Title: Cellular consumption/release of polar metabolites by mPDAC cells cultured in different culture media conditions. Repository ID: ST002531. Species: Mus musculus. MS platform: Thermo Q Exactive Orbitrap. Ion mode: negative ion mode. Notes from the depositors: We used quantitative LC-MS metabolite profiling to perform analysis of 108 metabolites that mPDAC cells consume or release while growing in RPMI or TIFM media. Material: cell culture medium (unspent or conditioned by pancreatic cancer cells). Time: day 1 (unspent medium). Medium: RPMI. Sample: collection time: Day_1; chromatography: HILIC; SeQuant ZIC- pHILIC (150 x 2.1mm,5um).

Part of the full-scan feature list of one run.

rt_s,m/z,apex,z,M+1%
461,137.992,2.9e4,-,-
461,130.052,2.6e4,-,-
461,200.056,1.9e4,-,-
461,295.056,1.8e4,-,-
462,114.057,2.1e5,-,-
462,298.916,7.6e4,-,-
462,291.039,3.3e4,-,-
462,145.057,2.5e4,-,-
462,553.850,2.2e4,-,-
462,423.072,2.2e4,-,-
462,137.025,2.1e4,-,-
462,215.058,2.1e4,-,-
462,499.153,2.0e4,-,-
462,380.908,1.9e4,-,-
462,117.050,1.8e4,-,-
464,249.105,4.8e4,-,-
464,208.061,4.3e4,-,-
464,292.036,3.5e4,-,-
464,117.070,3.2e4,-,-
464,485.137,2.9e4,-,-
464,215.999,2.6e4,-,-
464,79.157,2.2e4,-,-
464,335.048,2.2e4,-,-
464,380.085,2.1e4,-,-
465,198.956,1.3e5,-,-
465,186.079,9.1e4,-,-
465,101.025,6.0e4,-,-
465,458.063,4.9e4,-,-
465,286.914,4.2e4,-,-
465,420.858,2.8e4,-,-
465,156.945,2.7e4,-,-
465,253.886,1.7e4,-,-
466,313.933,1.2e5,-,-
466,228.934,5.4e4,-,-
466,290.896,4.3e4,-,-
466,162.961,4.0e4,-,-
466,298.093,4.0e4,-,-
466,339.107,3.0e4,-,-
466,332.862,2.8e4,-,-
466,140.920,2.8e4,-,-
466,314.933,2.4e4,-,-
466,257.927,2.4e4,-,-
466,334.157,2.1e4,-,-
467,237.952,4.5e4,-,-
467,320.898,3.6e4,-,-
467,412.094,2.2e4,-,-
467,116.960,1.9e4,-,-
467,344.965,1.8e4,-,-
467,268.948,1.7e4,-,-
468,370.872,5.0e4,-,-
468,156.044,3.4e4,-,-
470,174.963,5.5e4,-,-
470,528.055,5.4e4,1,28
470,143.109,2.8e4,-,-
470,175.956,1.8e4,-,-
471,310.904,2.1e5,1,28
471,411.093,1.1e5,-,-
471,233.926,8.5e4,-,-
471,292.894,7.3e4,-,-
471,166.959,6.5e4,-,-
471,236.955,5.9e4,1,23
471,234.923,5.3e4,-,-
471,347.025,4.5e4,-,-
471,220.938,2.8e4,-,-
471,288.911,2.6e4,-,-
471,81.046,2.3e4,-,-
471,209.936,2.3e4,-,-
471,406.906,1.9e4,-,-
472,184.970,4.3e4,-,-
472,233.976,3.1e4,-,-
472,200.097,2.5e4,-,-
472,160.951,2.3e4,-,-
472,260.931,1.9e4,-,-
473,208.936,2.0e5,-,-
473,297.920,2.3e4,-,-
473,272.924,2.0e4,-,-
473,513.169,1.9e4,-,-
473,178.075,1.9e4,-,-
473,140.979,1.8e4,-,-
474,188.941,8.8e4,-,-
474,94.984,6.8e4,-,-
474,638.121,2.9e4,-,-
474,398.876,2.4e4,-,-
474,136.937,2.0e4,-,-
474,106.004,1.9e4,-,-
474,489.070,1.9e4,-,-
476,276.934,8.3e4,-,-
476,210.933,7.4e4,-,-
476,155.948,3.7e4,-,-
476,90.972,3.0e4,-,-
476,94.993,1.8e4,-,-
477,187.099,1.3e5,-,-
477,355.069,5.9e4,-,-
477,120.050,3.7e4,-,-
477,143.036,2.7e4,-,-
477,156.007,2.6e4,-,-
477,159.539,2.0e4,-,-
477,167.059,1.8e4,-,-
477,145.985,1.8e4,-,-
477,147.041,1.8e4,-,-
